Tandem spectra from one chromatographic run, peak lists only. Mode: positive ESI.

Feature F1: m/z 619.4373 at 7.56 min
• 619.437(100)
• 617.362(4)
• 584.876(3)
• 558.041(4)
• 540.006(14)
• 480.313(3)
• 478.006(6)
• 455.987(5)
• 413.979(4)
• 393.968(7)
• 391.966(3)
• 363.701(4)
• 345.196(4)
• 334.247(6)
• 333.240(19)
• 329.956(4)
• 327.182(3)
• 322.246(4)
• 321.236(4)
• 311.252(4)
• 309.235(5)
• 291.238(4)

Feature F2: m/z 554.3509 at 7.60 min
• 554.351(100)
• 526.363(5)
• 525.849(13)
• 525.425(5)
• 525.351(14)
• 522.258(4)
• 494.988(5)
• 494.002(5)
• 477.307(4)
• 446.326(5)
• 446.263(5)
• 389.217(4)
• 336.888(5)
• 331.176(5)
• 301.181(4)
• 299.118(4)
• 158.966(6)
• 136.083(5)
• 133.099(4)
• 117.094(7)
• 108.090(5)
• 61.049(4)

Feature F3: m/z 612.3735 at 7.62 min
• 612.376(100)
• 577.879(11)
• 577.369(14)
• 576.870(23)
• 576.363(38)
• 553.369(7)
• 553.023(12)
• 548.363(10)
• 547.865(9)
• 547.348(9)
• 484.452(6)
• 395.897(7)
• 371.242(7)
• 343.214(7)
• 337.213(11)
• 335.251(17)
• 332.179(7)
• 302.141(9)
• 301.140(59)
• 301.111(6)
• 180.037(7)
• 131.074(9)

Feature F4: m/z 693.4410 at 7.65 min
• 693.440(100)
• 691.469(3)
• 691.436(5)
• 665.957(4)
• 665.444(5)
• 664.942(8)
• 664.436(4)
• 657.909(3)
• 657.387(4)
• 593.834(3)
• 549.281(4)
• 501.271(3)
• 480.100(3)
• 371.218(4)
• 325.211(3)
• 319.143(3)
• 282.288(4)
• 281.027(3)
• 133.085(3)
• 117.090(3)
• 101.097(3)
• 79.066(3)

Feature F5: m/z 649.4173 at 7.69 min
• 649.417(100)
• 647.533(1)
• 647.452(2)
• 621.424(2)
• 620.917(2)
• 620.411(3)
• 613.400(1)
• 591.710(1)
• 521.293(2)
• 482.160(1)
• 405.207(2)
• 365.210(2)
• 348.290(2)
• 337.243(2)
• 336.266(2)
• 335.259(3)
• 325.209(2)
• 298.034(1)
• 289.128(3)
• 117.088(2)
• 96.076(1)
• 87.049(1)

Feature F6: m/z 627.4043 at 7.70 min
• 627.404(100)
• 624.393(1)
• 624.383(1)
• 610.780(1)
• 599.909(2)
• 599.399(1)
• 598.905(4)
• 598.400(6)
• 581.369(1)
• 447.292(1)
• 361.183(1)
• 348.292(2)
• 343.187(1)
• 340.225(1)
• 331.223(3)
• 307.205(1)
• 301.143(2)
• 233.176(1)
• 175.135(1)
• 157.121(1)
• 117.091(2)
• 99.081(1)

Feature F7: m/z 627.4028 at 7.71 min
• 627.402(100)
• 624.712(1)
• 599.401(4)
• 598.901(3)
• 598.402(3)
• 593.355(2)
• 591.901(2)
• 535.309(2)
• 419.223(2)
• 389.250(3)
• 361.188(3)
• 323.195(2)
• 322.880(1)
• 313.213(2)
• 308.902(1)
• 301.152(2)
• 253.917(1)
• 233.181(2)
• 147.103(2)
• 117.093(2)
• 108.091(2)
• 99.082(1)

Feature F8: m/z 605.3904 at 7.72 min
• 605.390(100)
• 577.397(2)
• 576.887(4)
• 576.388(5)
• 554.363(2)
• 549.324(1)
• 547.690(2)
• 547.362(3)
• 491.296(2)
• 433.241(1)
• 375.203(4)
• 337.104(2)
• 335.254(2)
• 331.222(3)
• 317.157(3)
• 301.144(3)
• 273.182(2)
• 240.921(2)
• 165.092(2)
• 117.092(3)
• 108.083(2)
• 79.066(2)

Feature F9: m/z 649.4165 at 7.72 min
• 649.416(100)
• 621.417(4)
• 620.909(4)
• 620.828(3)
• 620.410(9)
• 614.405(4)
• 613.905(3)
• 592.055(3)
• 522.292(3)
• 507.913(3)
• 405.205(3)
• 337.111(4)
• 336.259(6)
• 335.259(13)
• 333.233(4)
• 331.226(5)
• 330.892(4)
• 291.216(5)
• 289.136(6)
• 131.071(5)
• 117.090(3)
• 115.075(4)

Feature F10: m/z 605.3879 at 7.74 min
• 605.388(100)
• 596.733(1)
• 577.392(2)
• 576.884(5)
• 576.389(5)
• 548.026(2)
• 547.364(3)
• 508.171(1)
• 491.281(3)
• 433.239(2)
• 375.202(2)
• 335.255(1)
• 331.222(4)
• 317.163(1)
• 259.119(1)
• 241.141(1)
• 230.198(1)
• 171.082(1)
• 165.092(3)
• 161.086(1)
• 117.092(3)
• 89.058(1)

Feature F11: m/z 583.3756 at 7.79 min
• 583.374(100)
• 581.357(5)
• 580.356(4)
• 580.283(4)
• 555.361(4)
• 554.873(8)
• 554.688(5)
• 554.372(16)
• 529.003(4)
• 447.270(4)
• 412.886(4)
• 338.663(4)
• 331.220(5)
• 327.230(4)
• 321.245(4)
• 303.230(4)
• 301.142(8)
• 225.125(4)
• 217.118(4)
• 164.138(4)
• 146.070(4)
• 122.074(4)

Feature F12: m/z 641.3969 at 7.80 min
• 641.399(100)
• 639.406(12)
• 639.372(8)
• 638.396(9)
• 606.384(16)
• 605.881(28)
• 605.385(26)
• 576.883(9)
• 576.392(9)
• 554.380(7)
• 523.681(7)
• 485.279(7)
• 433.248(7)
• 385.215(7)
• 335.259(8)
• 332.298(8)
• 332.228(18)
• 331.221(39)
• 231.064(7)
• 183.047(7)
• 119.090(7)
• 103.029(9)

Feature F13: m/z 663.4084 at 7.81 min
• 663.411(100)
• 661.471(12)
• 660.910(11)
• 628.414(11)
• 628.396(16)
• 627.904(18)
• 627.399(30)
• 606.397(9)
• 601.711(8)
• 521.504(8)
• 409.214(8)
• 372.048(11)
• 362.308(8)
• 348.282(15)
• 332.230(9)
• 326.206(8)
• 221.114(8)
• 207.135(8)
• 183.037(10)
• 181.038(9)
• 131.069(15)
• 108.086(10)

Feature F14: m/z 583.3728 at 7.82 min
• 583.371(100)
• 581.485(4)
• 563.339(4)
• 555.883(7)
• 554.867(8)
• 554.375(9)
• 545.382(5)
• 528.010(5)
• 525.360(4)
• 402.354(4)
• 391.848(4)
• 389.219(5)
• 382.824(4)
• 373.275(5)
• 331.220(5)
• 331.166(10)
• 323.847(4)
• 301.141(4)
• 156.935(4)
• 117.089(4)
• 99.088(5)
• 77.039(5)

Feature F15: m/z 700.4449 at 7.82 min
• 700.445(100)
• 672.459(6)
• 671.942(7)
• 671.455(5)
• 665.437(3)
• 664.955(5)
• 664.443(5)
• 649.434(3)
• 640.415(5)
• 520.790(3)
• 479.797(4)
• 430.834(3)
• 373.234(4)
• 333.147(3)
• 293.161(5)
• 271.177(4)
• 219.208(3)
• 204.155(3)
• 175.131(4)
• 117.088(3)
• 99.081(4)
• 87.045(4)

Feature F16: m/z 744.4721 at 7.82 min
• 744.472(100)
• 715.977(3)
• 715.463(7)
• 708.454(4)
• 708.407(3)
• 683.436(3)
• 602.359(3)
• 460.360(3)
• 447.295(4)
• 389.253(4)
• 382.126(3)
• 364.281(4)
• 331.221(3)
• 300.918(3)
• 292.215(3)
• 206.146(3)
• 175.133(3)
• 120.081(3)
• 117.092(5)
• 116.070(5)
• 115.076(3)
• 103.043(3)

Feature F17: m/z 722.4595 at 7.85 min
• 722.460(100)
• 693.957(2)
• 693.465(4)
• 686.913(2)
• 686.476(3)
• 645.470(2)
• 497.800(2)
• 493.266(2)
• 467.292(2)
• 459.248(2)
• 447.300(2)
• 387.231(2)
• 377.181(2)
• 341.188(2)
• 331.219(3)
• 323.197(2)
• 221.143(2)
• 175.136(2)
• 157.101(2)
• 137.103(2)
• 135.009(2)
• 128.072(2)

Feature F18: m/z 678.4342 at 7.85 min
• 678.434(100)
• 655.738(2)
• 652.839(2)
• 650.934(2)
• 650.446(2)
• 649.933(2)
• 649.431(5)
• 579.337(2)
• 516.345(2)
• 514.793(2)
• 464.246(2)
• 361.082(2)
• 351.248(3)
• 347.171(2)
• 313.198(3)
• 235.121(3)
• 189.111(2)
• 175.134(6)
• 117.090(4)
• 108.086(5)
• 103.039(3)
• 88.045(2)

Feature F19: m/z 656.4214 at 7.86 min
• 656.421(100)
• 654.417(3)
• 651.410(2)
• 627.921(3)
• 627.448(4)
• 627.412(5)
• 620.911(4)
• 620.409(3)
• 613.723(2)
• 596.740(4)
• 596.046(4)
• 378.336(3)
• 365.218(2)
• 301.142(2)
• 185.216(2)
• 175.132(5)
• 164.924(4)
• 130.016(2)
• 117.088(5)
• 108.087(4)
• 103.074(2)
• 99.083(2)

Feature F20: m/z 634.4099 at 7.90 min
• 634.408(100)
• 607.362(3)
• 606.428(2)
• 605.915(5)
• 605.409(7)
• 598.916(2)
• 598.385(2)
• 591.867(2)
• 583.393(2)
• 574.399(2)
• 556.732(2)
• 433.237(2)
• 415.933(2)
• 352.245(2)
• 327.228(2)
• 279.243(2)
• 262.119(2)
• 251.098(2)
• 216.114(2)
• 141.073(2)
• 109.105(2)
• 103.037(2)

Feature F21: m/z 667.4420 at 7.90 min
• 665.500(26)
• 664.905(30)
• 637.380(100)
• 635.365(35)
• 579.337(42)
• 534.780(26)
• 522.287(30)
• 521.289(79)
• 464.252(50)
• 463.248(75)
• 447.286(29)
• 405.204(70)
• 357.227(28)
• 347.170(32)
• 271.112(40)
• 233.169(26)
• 191.090(31)
• 166.857(27)
• 157.122(38)
• 131.075(29)
• 104.043(29)
• 103.040(55)

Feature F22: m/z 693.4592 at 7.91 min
• 693.458(100)
• 691.446(6)
• 690.930(8)
• 690.427(8)
• 689.930(7)
• 685.357(6)
• 657.954(6)
• 657.412(9)
• 656.918(8)
• 656.412(7)
• 623.364(5)
• 584.342(6)
• 574.370(5)
• 373.253(5)
• 367.202(9)
• 339.220(10)
• 313.203(6)
• 286.081(5)
• 215.162(5)
• 175.102(5)
• 157.125(6)
• 131.069(8)

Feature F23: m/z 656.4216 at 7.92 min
• 656.422(100)
• 654.472(1)
• 628.419(2)
• 627.987(1)
• 627.929(3)
• 627.412(4)
• 596.064(2)
• 593.349(2)
• 574.389(1)
• 432.776(1)
• 421.327(1)
• 419.223(2)
• 390.263(1)
• 361.184(3)
• 353.264(1)
• 303.140(1)
• 163.096(1)
• 157.119(1)
• 118.094(1)
• 117.089(2)
• 115.077(1)
• 105.071(1)

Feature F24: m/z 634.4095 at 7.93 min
• 634.409(100)
• 632.453(1)
• 618.811(1)
• 606.910(1)
• 606.407(2)
• 605.906(4)
• 605.407(4)
• 600.425(1)
• 577.039(1)
• 563.365(1)
• 375.201(1)
• 337.229(1)
• 327.228(1)
• 317.155(2)
• 301.138(2)
• 300.885(1)
• 294.938(1)
• 290.160(1)
• 189.177(1)
• 117.090(2)
• 108.087(2)
• 79.064(1)

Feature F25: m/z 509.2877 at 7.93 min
• 509.288(100)
• 507.329(12)
• 506.375(11)
• 497.299(11)
• 373.241(14)
• 373.207(13)
• 355.202(9)
• 351.223(10)
• 328.292(10)
• 328.229(10)
• 327.225(37)
• 291.907(9)
• 287.171(9)
• 259.170(11)
• 257.079(12)
• 243.089(10)
• 230.114(9)
• 183.179(11)
• 180.077(12)
• 110.073(11)
• 109.028(9)
• 96.939(8)

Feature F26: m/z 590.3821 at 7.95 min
• 590.380(100)
• 587.036(14)
• 555.373(47)
• 554.872(45)
• 554.364(31)
• 546.708(13)
• 534.288(16)
• 533.333(14)
• 532.683(24)
• 412.388(14)
• 411.361(32)
• 397.393(16)
• 382.827(17)
• 353.246(17)
• 349.099(13)
• 323.204(16)
• 317.196(23)
• 311.254(15)
• 230.125(13)
• 103.078(15)
• 96.965(15)
• 95.082(14)

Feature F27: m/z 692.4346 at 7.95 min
• 692.431(100)
• 689.927(20)
• 656.918(21)
• 656.422(39)
• 629.395(8)
• 627.416(8)
• 449.245(12)
• 403.236(8)
• 373.224(11)
• 327.219(11)
• 319.196(8)
• 275.109(8)
• 261.139(7)
• 235.110(7)
• 159.011(7)
• 145.103(7)
• 135.002(8)
• 131.068(11)
• 120.083(8)
• 103.039(8)
• 97.098(8)
• 90.974(8)

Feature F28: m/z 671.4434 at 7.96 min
• 671.441(100)
• 669.491(11)
• 663.391(9)
• 654.893(9)
• 635.406(14)
• 634.910(45)
• 634.403(39)
• 624.034(9)
• 611.076(9)
• 610.734(9)
• 399.240(12)
• 394.213(12)
• 340.920(9)
• 325.065(10)
• 314.680(11)
• 313.218(10)
• 279.165(9)
• 273.190(9)
• 260.115(8)
• 236.129(9)
• 195.137(9)
• 117.089(11)

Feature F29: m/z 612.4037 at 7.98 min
• 612.399(100)
• 584.410(10)
• 583.898(7)
• 583.401(9)
• 577.396(7)
• 576.417(7)
• 552.368(4)
• 552.033(6)
• 484.264(4)
• 448.264(4)
• 435.323(4)
• 356.331(4)
• 333.238(5)
• 269.032(4)
• 175.132(6)
• 171.154(4)
• 157.124(4)
• 148.121(5)
• 116.079(4)
• 115.079(4)
• 109.028(4)
• 100.111(5)

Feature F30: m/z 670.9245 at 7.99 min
• 670.929(100)
• 669.385(5)
• 668.417(6)
• 667.402(5)
• 635.914(6)
• 635.413(13)
• 635.219(5)
• 634.918(13)
• 634.415(36)
• 615.750(5)
• 610.724(4)
• 528.204(4)
• 373.230(6)
• 351.287(4)
• 351.242(5)
• 342.210(4)
• 279.903(5)
• 249.101(4)
• 131.071(9)
• 117.060(5)
• 99.082(5)
• 97.063(5)

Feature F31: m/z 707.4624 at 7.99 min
• 707.460(100)
• 704.438(6)
• 703.935(8)
• 701.872(8)
• 685.447(6)
• 678.958(7)
• 672.442(10)
• 671.954(9)
• 671.442(17)
• 662.528(6)
• 645.411(9)
• 582.053(7)
• 433.827(6)
• 367.278(7)
• 267.053(6)
• 230.115(6)
• 175.132(8)
• 161.005(9)
• 147.039(6)
• 137.105(6)
• 131.070(8)
• 117.092(16)

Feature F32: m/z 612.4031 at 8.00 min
• 612.400(100)
• 610.876(3)
• 610.439(4)
• 583.899(5)
• 583.399(14)
• 582.927(3)
• 576.875(4)
• 576.383(5)
• 552.717(3)
• 552.041(3)
• 505.302(5)
• 476.925(3)
• 382.850(3)
• 331.172(5)
• 313.195(3)
• 243.951(3)
• 233.177(4)
• 175.131(5)
• 131.072(5)
• 125.101(6)
• 123.119(3)
• 86.099(4)

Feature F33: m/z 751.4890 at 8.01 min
• 751.489(100)
• 749.464(5)
• 740.321(4)
• 722.496(4)
• 718.467(6)
• 715.466(6)
• 690.255(3)
• 687.130(4)
• 586.113(4)
• 489.234(4)
• 415.095(4)
• 389.262(4)
• 386.390(5)
• 345.245(4)
• 191.100(3)
• 157.122(7)
• 125.072(4)
• 117.093(5)
• 108.087(7)
• 103.038(6)
• 98.114(4)
• 87.042(3)

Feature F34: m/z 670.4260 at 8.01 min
• 670.424(100)
• 668.402(12)
• 667.412(18)
• 661.531(9)
• 636.404(9)
• 635.913(11)
• 635.415(13)
• 634.911(34)
• 634.421(33)
• 631.717(8)
• 620.728(8)
• 615.385(8)
• 610.739(9)
• 585.358(10)
• 546.671(9)
• 389.256(10)
• 339.226(12)
• 195.159(8)
• 189.168(9)
• 170.964(8)
• 157.054(9)
• 97.900(8)

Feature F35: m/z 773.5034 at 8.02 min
• 773.500(100)
• 767.564(3)
• 761.342(3)
• 759.323(3)
• 757.509(3)
• 757.425(3)
• 745.517(3)
• 744.991(4)
• 744.551(4)
• 744.509(3)
• 711.413(3)
• 644.427(3)
• 368.269(3)
• 240.920(3)
• 206.143(3)
• 177.124(3)
• 157.121(3)
• 133.087(4)
• 117.091(5)
• 108.083(3)
• 103.037(3)
• 99.078(3)

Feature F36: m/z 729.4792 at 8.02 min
• 729.474(100)
• 722.563(3)
• 693.460(4)
• 674.458(3)
• 638.782(3)
• 627.408(3)
• 593.888(3)
• 590.709(3)
• 409.267(3)
• 401.203(3)
• 389.256(3)
• 373.291(3)
• 338.901(3)
• 306.278(3)
• 253.148(3)
• 233.171(4)
• 229.971(3)
• 186.126(3)
• 137.106(3)
• 133.087(6)
• 117.093(5)
• 103.041(3)

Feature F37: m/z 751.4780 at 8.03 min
• 751.477(100)
• 749.477(4)
• 725.451(2)
• 722.978(5)
• 722.493(3)
• 715.417(2)
• 684.446(2)
• 668.400(2)
• 661.316(2)
• 493.239(2)
• 473.228(2)
• 371.234(2)
• 233.178(2)
• 222.920(2)
• 164.941(2)
• 157.122(2)
• 147.063(2)
• 130.093(2)
• 117.090(6)
• 103.053(2)
• 99.081(2)
• 89.053(2)

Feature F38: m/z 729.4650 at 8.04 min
• 729.464(100)
• 701.463(3)
• 700.961(5)
• 700.456(2)
• 694.417(2)
• 682.390(3)
• 507.281(2)
• 471.839(2)
• 449.327(2)
• 333.150(3)
• 313.198(3)
• 306.275(2)
• 275.102(2)
• 233.169(2)
• 177.110(2)
• 175.132(3)
• 157.121(3)
• 117.089(4)
• 115.072(2)
• 108.083(2)
• 103.042(2)
• 87.041(2)

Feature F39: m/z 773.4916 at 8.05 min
• 773.490(100)
• 771.492(5)
• 769.430(4)
• 745.472(6)
• 744.988(4)
• 706.144(4)
• 705.093(3)
• 653.360(4)
• 638.647(3)
• 389.247(4)
• 327.232(3)
• 325.218(3)
• 313.203(3)
• 299.144(4)
• 258.005(3)
• 204.152(3)
• 193.012(3)
• 164.925(3)
• 137.104(6)
• 133.085(4)
• 108.098(4)
• 108.081(3)

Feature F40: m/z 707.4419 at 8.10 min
• 707.441(100)
• 704.554(2)
• 704.434(1)
• 695.414(1)
• 679.937(1)
• 679.454(2)
• 678.933(2)
• 678.436(4)
• 645.754(1)
• 521.287(1)
• 463.234(3)
• 409.761(1)
• 405.205(1)
• 347.193(2)
• 347.185(1)
• 347.158(1)
• 337.205(1)
• 333.208(2)
• 331.199(1)
• 175.131(1)
• 117.086(2)
• 108.085(1)

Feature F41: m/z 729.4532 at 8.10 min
• 729.452(100)
• 727.464(3)
• 700.452(8)
• 676.435(2)
• 669.448(2)
• 663.397(2)
• 653.381(2)
• 646.451(2)
• 643.533(2)
• 565.322(4)
• 391.180(2)
• 352.693(2)
• 338.104(2)
• 335.164(2)
• 313.194(2)
• 253.126(2)
• 245.122(2)
• 215.143(3)
• 186.124(2)
• 157.124(2)
• 108.083(4)
• 103.035(2)

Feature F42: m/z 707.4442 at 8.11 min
• 707.444(100)
• 705.437(2)
• 704.441(1)
• 703.355(1)
• 679.955(3)
• 679.451(2)
• 678.937(3)
• 678.437(3)
• 672.938(2)
• 584.380(1)
• 487.309(2)
• 463.235(1)
• 447.286(2)
• 405.208(1)
• 347.153(1)
• 329.149(1)
• 325.202(2)
• 175.129(2)
• 149.135(1)
• 117.089(1)
• 115.073(4)
• 108.082(2)

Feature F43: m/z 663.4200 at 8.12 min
• 663.418(100)
• 661.465(2)
• 661.452(2)
• 659.244(1)
• 635.935(2)
• 635.426(2)
• 635.052(1)
• 634.917(3)
• 634.418(4)
• 633.400(1)
• 627.409(1)
• 376.198(1)
• 375.190(2)
• 337.195(2)
• 335.166(1)
• 325.208(2)
• 317.158(1)
• 313.195(2)
• 291.212(2)
• 115.070(2)
• 108.083(3)
• 103.034(2)

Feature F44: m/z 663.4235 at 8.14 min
• 663.422(100)
• 661.521(1)
• 661.464(1)
• 647.768(1)
• 634.917(2)
• 634.421(3)
• 491.268(1)
• 433.231(1)
• 376.198(1)
• 332.096(1)
• 325.207(2)
• 319.186(1)
• 318.156(1)
• 317.146(1)
• 186.122(2)
• 175.130(1)
• 157.120(1)
• 127.112(1)
• 117.091(1)
• 108.085(1)
• 99.081(1)
• 90.975(1)

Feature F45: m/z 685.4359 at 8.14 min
• 685.435(100)
• 683.422(3)
• 681.909(1)
• 657.968(1)
• 657.454(1)
• 656.983(2)
• 656.931(4)
• 656.427(3)
• 625.721(1)
• 535.302(1)
• 497.307(1)
• 477.269(2)
• 361.186(2)
• 331.210(2)
• 311.192(1)
• 163.091(1)
• 157.118(2)
• 117.092(1)
• 108.089(2)
• 103.036(2)
• 88.045(1)
• 79.104(1)

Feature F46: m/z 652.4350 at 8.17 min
• 650.393(58)
• 650.076(40)
• 648.920(51)
• 608.371(66)
• 607.361(53)
• 596.383(62)
• 596.051(47)
• 589.357(34)
• 585.095(34)
• 549.327(81)
• 491.283(55)
• 473.288(37)
• 435.238(34)
• 433.245(73)
• 429.292(40)
• 375.194(100)
• 358.201(34)
• 317.173(35)
• 117.092(98)
• 108.090(37)
• 103.038(88)
• 81.031(35)

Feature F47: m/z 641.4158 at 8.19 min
• 641.415(100)
• 639.407(6)
• 613.928(5)
• 613.423(4)
• 612.913(7)
• 612.411(7)
• 605.899(4)
• 582.374(4)
• 581.711(4)
• 549.336(4)
• 545.374(3)
• 501.801(3)
• 379.226(4)
• 339.256(4)
• 331.212(4)
• 263.076(3)
• 157.125(4)
• 124.081(3)
• 117.087(3)
• 115.078(7)
• 103.034(4)
• 87.044(3)

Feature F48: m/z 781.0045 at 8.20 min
• 781.007(100)
• 752.008(7)
• 751.508(6)
• 719.502(7)
• 616.993(4)
• 579.382(4)
• 498.795(5)
• 447.285(6)
• 377.185(5)
• 361.218(4)
• 356.298(4)
• 285.157(4)
• 263.184(4)
• 244.176(4)
• 221.135(4)
• 176.137(4)
• 175.133(10)
• 152.072(4)
• 117.087(7)
• 115.076(8)
• 108.084(4)
• 101.095(5)

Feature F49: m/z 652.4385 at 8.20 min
• 650.737(61)
• 650.444(63)
• 650.405(56)
• 649.405(67)
• 612.883(85)
• 596.390(100)
• 590.715(83)
• 563.406(46)
• 549.317(48)
• 433.237(64)
• 404.747(46)
• 389.259(47)
• 388.731(46)
• 375.201(67)
• 313.203(44)
• 218.944(51)
• 215.140(47)
• 187.986(47)
• 157.099(85)
• 117.092(45)
• 103.038(82)
• 87.047(50)

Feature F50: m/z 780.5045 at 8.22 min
• 780.501(100)
• 775.301(2)
• 772.514(2)
• 752.008(4)
• 751.517(3)
• 747.458(2)
• 720.502(2)
• 703.872(2)
• 648.848(2)
• 627.425(2)
• 609.334(2)
• 447.293(2)
• 349.259(2)
• 333.114(2)
• 313.199(2)
• 238.140(2)
• 164.924(3)
• 158.963(2)
• 157.119(2)
• 140.071(2)
• 117.091(3)
• 108.084(2)

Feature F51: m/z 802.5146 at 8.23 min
• 802.513(100)
• 800.973(3)
• 799.485(3)
• 776.941(3)
• 769.466(3)
• 741.784(3)
• 622.837(4)
• 496.847(3)
• 487.321(3)
• 421.200(4)
• 389.246(4)
• 363.163(5)
• 341.198(3)
• 202.099(3)
• 184.103(3)
• 183.138(4)
• 173.084(3)
• 165.127(5)
• 147.119(4)
• 133.085(3)
• 119.068(3)
• 90.978(3)

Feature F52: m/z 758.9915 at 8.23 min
• 758.989(100)
• 757.473(3)
• 757.350(3)
• 755.443(4)
• 729.992(5)
• 729.489(4)
• 722.966(3)
• 707.465(2)
• 670.959(2)
• 545.377(3)
• 492.301(2)
• 391.190(3)
• 333.151(3)
• 207.063(3)
• 157.118(3)
• 133.083(3)
• 117.091(4)
• 115.076(3)
• 108.086(2)
• 101.103(2)
• 101.021(2)
• 87.042(2)

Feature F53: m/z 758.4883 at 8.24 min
• 758.488(100)
• 756.460(2)
• 730.990(2)
• 730.494(2)
• 729.485(2)
• 681.401(1)
• 543.364(1)
• 449.236(2)
• 429.278(1)
• 391.196(2)
• 389.248(3)
• 333.143(2)
• 319.178(1)
• 246.080(1)
• 233.174(2)
• 186.125(2)
• 179.120(2)
• 175.129(2)
• 157.102(1)
• 117.089(3)
• 108.084(3)
• 87.042(2)

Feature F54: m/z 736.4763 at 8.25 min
• 736.475(100)
• 733.490(2)
• 733.442(2)
• 708.469(3)
• 707.471(3)
• 674.465(2)
• 429.273(2)
• 347.164(2)
• 327.235(2)
• 301.888(2)
• 234.177(2)
• 205.111(2)
• 186.123(3)
• 158.961(2)
• 157.124(5)
• 137.108(2)
• 117.091(3)
• 116.070(2)
• 115.076(3)
• 108.085(2)
• 88.051(2)
• 87.045(2)

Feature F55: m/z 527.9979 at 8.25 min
• 527.991(100)
• 506.325(35)
• 505.900(41)
• 494.250(36)
• 484.337(49)
• 477.097(41)
• 459.307(40)
• 435.293(37)
• 418.255(46)
• 393.187(35)
• 390.265(57)
• 381.742(39)
• 371.251(36)
• 332.210(38)
• 325.209(41)
• 313.190(56)
• 245.114(41)
• 242.166(35)
• 227.950(37)
• 162.994(36)
• 134.094(41)
• 104.904(41)

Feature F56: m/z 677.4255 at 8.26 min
• 677.430(100)
• 675.452(11)
• 675.103(16)
• 674.758(9)
• 649.414(9)
• 642.912(15)
• 642.419(22)
• 641.919(24)
• 641.414(46)
• 637.299(10)
• 620.745(13)
• 620.408(13)
• 615.743(14)
• 615.399(12)
• 615.358(8)
• 595.417(11)
• 581.243(11)
• 525.183(9)
• 523.025(10)
• 339.208(8)
• 337.029(8)
• 242.142(8)

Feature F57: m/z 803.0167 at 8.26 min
• 803.014(100)
• 801.511(15)
• 787.900(9)
• 769.552(8)
• 603.457(8)
• 540.786(8)
• 519.265(10)
• 500.811(8)
• 363.157(7)
• 342.187(11)
• 255.151(13)
• 251.123(8)
• 239.153(8)
• 233.175(8)
• 215.170(10)
• 201.147(14)
• 126.055(8)
• 121.107(8)
• 116.080(8)
• 115.072(7)
• 108.082(8)
• 103.041(8)

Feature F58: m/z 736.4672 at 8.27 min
• 736.465(100)
• 707.965(2)
• 707.471(3)
• 700.459(1)
• 680.448(1)
• 521.278(1)
• 463.247(1)
• 447.292(1)
• 405.208(2)
• 389.248(1)
• 331.204(1)
• 314.194(1)
• 313.189(2)
• 309.228(2)
• 255.054(1)
• 233.188(3)
• 233.170(2)
• 175.128(1)
• 157.122(1)
• 117.092(2)
• 115.072(1)
• 103.072(1)

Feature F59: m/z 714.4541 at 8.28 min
• 714.452(100)
• 712.922(2)
• 686.963(1)
• 685.958(2)
• 685.448(4)
• 651.381(1)
• 596.053(1)
• 419.210(2)
• 389.245(2)
• 387.233(1)
• 325.215(2)
• 309.218(1)
• 233.173(2)
• 175.131(4)
• 158.961(2)
• 157.123(2)
• 147.060(2)
• 117.088(2)
• 115.073(2)
• 108.101(1)
• 108.084(3)
• 94.051(1)

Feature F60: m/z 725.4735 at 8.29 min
• 723.448(61)
• 722.951(58)
• 722.433(61)
• 695.407(94)
• 637.377(100)
• 580.330(44)
• 561.306(41)
• 521.286(68)
• 505.324(40)
• 463.248(51)
• 405.203(93)
• 348.167(42)
• 347.167(48)
• 307.171(53)
• 191.088(52)
• 186.121(42)
• 175.131(42)
• 163.093(67)
• 147.071(43)
• 115.073(69)
• 103.036(76)
• 99.077(50)

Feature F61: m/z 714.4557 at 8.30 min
• 714.455(100)
• 712.411(1)
• 712.290(1)
• 711.427(2)
• 685.949(2)
• 685.452(1)
• 663.436(1)
• 654.731(1)
• 652.400(1)
• 651.388(1)
• 593.345(1)
• 477.268(2)
• 447.278(2)
• 389.255(1)
• 361.179(2)
• 303.145(1)
• 233.178(1)
• 204.154(2)
• 175.130(1)
• 157.120(2)
• 117.089(4)
• 103.037(1)

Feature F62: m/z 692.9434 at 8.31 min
• 692.942(100)
• 685.364(2)
• 678.294(2)
• 663.940(7)
• 663.435(5)
• 637.155(2)
• 636.809(2)
• 635.084(3)
• 607.374(2)
• 523.501(2)
• 375.228(2)
• 317.150(2)
• 313.191(2)
• 233.166(3)
• 179.095(3)
• 175.129(4)
• 158.961(3)
• 157.121(2)
• 117.091(2)
• 108.085(2)
• 103.035(2)
• 79.063(2)

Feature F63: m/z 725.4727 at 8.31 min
• 723.789(58)
• 722.956(46)
• 722.445(66)
• 692.933(94)
• 692.439(57)
• 683.431(44)
• 669.109(44)
• 637.363(53)
• 579.332(62)
• 522.288(67)
• 521.285(60)
• 463.242(100)
• 405.205(54)
• 371.239(61)
• 347.163(94)
• 313.197(42)
• 215.148(46)
• 191.092(42)
• 117.090(56)
• 115.076(62)
• 99.078(78)
• 87.045(81)

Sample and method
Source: Mus musculus
Acquired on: maXis
Run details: material: feces; treatment stage: Post-treatment; method: C18 reverse phase, positive ESI LC-MS/MS; treatment: pHMO in drinking water; time: day after treatment: d18
MassIVE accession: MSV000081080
